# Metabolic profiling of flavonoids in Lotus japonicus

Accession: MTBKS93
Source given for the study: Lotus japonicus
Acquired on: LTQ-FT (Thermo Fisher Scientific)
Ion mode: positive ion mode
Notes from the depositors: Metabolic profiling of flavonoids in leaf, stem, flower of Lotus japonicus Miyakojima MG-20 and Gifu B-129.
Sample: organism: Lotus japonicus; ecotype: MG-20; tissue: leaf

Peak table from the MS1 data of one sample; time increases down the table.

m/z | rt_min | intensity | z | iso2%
1140.6056 | 21.30 | 4.0e4 | - | -
550.8479 | 21.31 | 1.5e4 | - | -
810.3993 | 21.32 | 8.1e4 | - | -
596.1396 | 21.32 | 5.8e4 | - | -
714.9651 | 21.32 | 3.4e4 | - | -
714.7662 | 21.33 | 1.3e4 | - | -
376.0377 | 21.36 | 4.7e4 | - | -
249.2058 | 21.36 | 3.2e4 | - | -
266.2322 | 21.37 | 2.3e4 | - | -
376.0379 | 21.42 | 5.0e4 | - | -
610.2725 | 21.45 | 5.4e4 | - | -
378.0348 | 21.45 | 4.3e4 | - | -
249.2059 | 21.47 | 3.0e4 | - | -
1139.6067 | 21.48 | 5.3e4 | - | -
611.2887 | 21.48 | 2.2e4 | - | -
379.0393 | 21.49 | 3.2e4 | - | -
266.2323 | 21.50 | 2.5e4 | - | -
277.1390 | 21.53 | 1.3e4 | - | -
260.1126 | 21.55 | 1.8e4 | - | -
811.3946 | 21.56 | 2.2e4 | - | -
266.2323 | 21.56 | 2.2e4 | - | -
378.0349 | 21.58 | 4.7e4 | - | -
249.2058 | 21.61 | 3.6e4 | 1 | -
1101.6543 | 21.61 | 1.7e4 | - | -
1140.6042 | 21.62 | 3.5e4 | - | -
550.8482 | 21.62 | 1.5e4 | - | -
1139.5738 | 21.65 | 7.3e4 | - | -
380.0298 | 21.71 | 6.3e4 | - | -
249.2058 | 21.72 | 3.1e4 | - | -
260.1127 | 21.72 | 2.0e4 | - | -
378.0348 | 21.75 | 4.2e4 | - | -
266.2324 | 21.75 | 2.5e4 | - | -
379.0407 | 21.76 | 2.5e4 | - | -
271.1878 | 21.78 | 1.5e4 | - | -
1141.6084 | 21.79 | 3.0e4 | - | -
249.2058 | 21.81 | 2.8e4 | - | -
378.0349 | 21.84 | 4.9e4 | - | -
561.8317 | 21.84 | 1.7e4 | - | -
1101.6551 | 21.89 | 1.7e4 | 1 | -
249.2058 | 21.91 | 3.4e4 | - | -
610.2721 | 21.92 | 4.5e4 | - | -
540.6111 | 21.93 | 1.6e4 | - | -
271.1878 | 21.97 | 1.4e4 | - | -
249.2058 | 22.00 | 2.8e4 | - | -
380.0316 | 22.01 | 5.4e4 | - | -
376.0379 | 22.02 | 5.3e4 | - | -
266.2323 | 22.03 | 2.8e4 | - | -
561.8313 | 22.03 | 1.7e4 | - | -
378.0349 | 22.05 | 4.9e4 | - | -
271.1874 | 22.08 | 1.5e4 | - | -
551.8553 | 22.09 | 2.3e4 | - | -
260.1126 | 22.14 | 1.4e4 | - | -
1101.6540 | 22.14 | 1.4e4 | - | -
377.0432 | 22.15 | 4.3e4 | - | -
380.0319 | 22.16 | 1.5e4 | - | -
1139.6088 | 22.17 | 5.4e4 | - | -
810.3967 | 22.18 | 5.0e4 | - | -
609.2683 | 22.19 | 1.5e4 | - | -
266.2323 | 22.20 | 2.3e4 | - | -
260.1126 | 22.20 | 1.3e4 | - | -
378.0348 | 22.22 | 5.0e4 | - | -
376.0379 | 22.24 | 5.0e4 | - | -
377.0390 | 22.24 | 3.3e4 | - | -
1222.7831 | 22.25 | 1.8e4 | 1 | -
271.1877 | 22.25 | 1.5e4 | - | -
380.0318 | 22.25 | 1.5e4 | - | -
378.0349 | 22.27 | 4.8e4 | - | -
1101.6542 | 22.28 | 1.6e4 | - | -
570.3237 | 22.29 | 4.1e4 | - | -
260.1126 | 22.30 | 2.0e4 | - | -
562.3333 | 22.30 | 1.3e4 | - | -
271.1878 | 22.33 | 1.5e4 | - | -
540.6091 | 22.34 | 2.4e4 | - | -
1141.6568 | 22.34 | 2.8e4 | - | -
249.2058 | 22.39 | 2.9e4 | - | -
266.2323 | 22.39 | 2.4e4 | - | -
260.1126 | 22.39 | 1.8e4 | - | -
810.3866 | 22.43 | 4.2e4 | - | -
1141.6059 | 22.45 | 2.4e4 | - | -
1119.6847 | 22.45 | 2.3e4 | - | -
376.0378 | 22.45 | 5.3e4 | - | -
1101.6546 | 22.45 | 1.8e4 | - | -
810.3877 | 22.48 | 6.2e4 | - | -
260.1127 | 22.49 | 1.5e4 | - | -
266.2324 | 22.52 | 2.4e4 | 1 | -
818.9814 | 22.53 | 2.0e4 | 1 | -
271.1878 | 22.53 | 1.6e4 | - | -
814.9872 | 22.55 | 3.2e4 | 1 | 94
279.1545 | 22.55 | 2.3e4 | - | -
260.1126 | 22.55 | 1.6e4 | - | -
277.1396 | 22.56 | 5.2e4 | - | -
266.2324 | 22.56 | 2.0e4 | - | -
378.0349 | 22.60 | 4.9e4 | - | -
304.6405 | 22.60 | 1.5e4 | - | -
1126.6865 | 22.61 | 4.2e4 | 1 | -
757.2182 | 22.61 | 3.3e4 | - | -
280.1582 | 22.61 | 1.7e4 | - | -
562.8430 | 22.63 | 1.6e4 | - | -
550.8482 | 22.63 | 1.6e4 | - | -
412.1639 | 22.64 | 3.2e4 | - | -
271.1113 | 22.64 | 3.1e4 | - | -
892.3833 | 22.64 | 1.6e4 | - | -
556.7057 | 22.65 | 4.0e4 | - | -
300.0841 | 22.66 | 7.7e4 | - | -
419.6487 | 22.67 | 3.9e4 | - | -
285.1136 | 22.67 | 3.7e4 | - | -
336.3915 | 22.67 | 3.4e4 | - | -
275.1048 | 22.67 | 1.3e4 | - | -
555.2040 | 22.68 | 7.3e4 | - | -
933.9041 | 22.69 | 1.9e4 | - | -
638.2366 | 22.69 | 1.7e4 | - | -
507.6759 | 22.69 | 1.7e4 | - | -
664.7951 | 22.70 | 6.5e4 | - | -
271.1115 | 22.70 | 5.2e4 | - | -
673.2713 | 22.70 | 3.4e4 | - | -
336.6433 | 22.70 | 2.6e4 | - | -
271.3627 | 22.70 | 2.6e4 | - | -
549.2113 | 22.70 | 1.7e4 | - | -
424.6451 | 22.71 | 7.5e4 | - | -
424.1812 | 22.72 | 6.4e4 | - | -
376.0379 | 22.72 | 5.1e4 | - | -
684.7669 | 22.72 | 3.2e4 | - | -
272.6159 | 22.72 | 2.6e4 | - | -
423.6457 | 22.72 | 2.5e4 | - | -
535.2386 | 22.72 | 1.9e4 | - | -
304.6405 | 22.72 | 1.4e4 | - | -
597.1728 | 22.72 | 1.3e4 | - | -
611.2889 | 22.73 | 2.7e4 | - | -
523.2411 | 22.73 | 6.8e4 | - | -
540.2762 | 22.73 | 6.6e4 | 1 | -
803.3440 | 22.73 | 5.9e4 | 2 | -
261.6249 | 22.73 | 4.2e4 | - | -
680.7695 | 22.73 | 3.8e4 | 2 | -
561.2055 | 22.73 | 3.7e4 | - | -
325.1370 | 22.73 | 3.6e4 | - | -
535.2323 | 22.73 | 2.3e4 | - | -
412.1640 | 22.75 | 5.0e4 | - | -
285.1136 | 22.75 | 4.0e4 | - | -
674.2884 | 22.75 | 3.7e4 | - | -
567.2138 | 22.75 | 2.0e4 | - | -
266.2325 | 22.75 | 2.0e4 | - | -
403.6738 | 22.75 | 2.0e4 | - | -
260.1126 | 22.75 | 1.8e4 | - | -
275.1047 | 22.75 | 1.6e4 | - | -
336.6399 | 22.75 | 1.3e4 | - | -
380.0302 | 22.76 | 4.3e4 | - | -
249.2058 | 22.76 | 2.4e4 | - | -
534.2248 | 22.76 | 1.7e4 | - | -
811.9191 | 22.76 | 1.7e4 | - | -
271.3605 | 22.76 | 1.4e4 | - | -
271.1115 | 22.78 | 5.6e4 | - | -
808.3283 | 22.78 | 2.0e4 | - | -
934.4063 | 22.78 | 1.4e4 | - | -
262.1276 | 22.78 | 1.4e4 | - | -
280.1581 | 22.79 | 5.0e4 | - | -
576.1611 | 22.79 | 4.3e4 | - | -
681.7722 | 22.79 | 1.3e4 | - | -
674.7810 | 22.79 | 1.3e4 | - | -
665.2963 | 22.81 | 6.1e4 | - | -
378.0350 | 22.81 | 4.5e4 | - | -
272.6166 | 22.81 | 2.4e4 | - | -
301.0876 | 22.81 | 2.3e4 | - | -
562.2089 | 22.81 | 1.3e4 | - | -
249.2059 | 22.83 | 2.9e4 | - | -
285.1137 | 22.83 | 2.8e4 | - | -
556.2038 | 22.84 | 4.5e4 | - | -
942.4322 | 22.84 | 2.0e4 | - | -
541.7165 | 22.84 | 1.4e4 | - | -
272.6157 | 22.86 | 1.5e4 | - | -
277.1393 | 22.86 | 1.3e4 | - | -
941.9308 | 22.87 | 2.3e4 | 1 | -
562.3333 | 22.87 | 2.0e4 | - | -
1125.6432 | 22.89 | 1.7e4 | - | -
376.0379 | 22.90 | 4.9e4 | - | -
378.0349 | 22.90 | 4.6e4 | - | -
607.2020 | 22.90 | 3.6e4 | 1 | -
561.8315 | 22.90 | 2.3e4 | - | -
1139.6050 | 22.91 | 7.2e4 | - | -
550.8485 | 22.92 | 1.7e4 | - | -
304.6406 | 22.93 | 1.4e4 | - | -
380.0305 | 22.94 | 7.3e4 | - | -
1126.6485 | 22.94 | 2.0e4 | - | -
376.0378 | 22.96 | 5.0e4 | - | -
551.8557 | 22.97 | 2.3e4 | - | -
266.2323 | 23.00 | 1.9e4 | - | -
380.0220 | 23.02 | 5.0e4 | - | -
249.2058 | 23.03 | 3.1e4 | - | -
380.0332 | 23.05 | 8.6e4 | - | -
271.1877 | 23.06 | 1.6e4 | - | -
816.9584 | 23.10 | 1.9e4 | - | -
266.2324 | 23.11 | 2.5e4 | - | -
1101.6543 | 23.11 | 1.7e4 | - | -
280.1592 | 23.11 | 2.8e4 | - | -
1118.6535 | 23.11 | 1.8e4 | - | -
249.2059 | 23.15 | 3.4e4 | - | -
474.1729 | 23.16 | 7.0e4 | - | -
279.1548 | 23.18 | 3.3e4 | - | -
266.2323 | 23.18 | 2.8e4 | - | -
1141.6061 | 23.19 | 2.8e4 | - | -
550.8474 | 23.22 | 1.6e4 | - | -
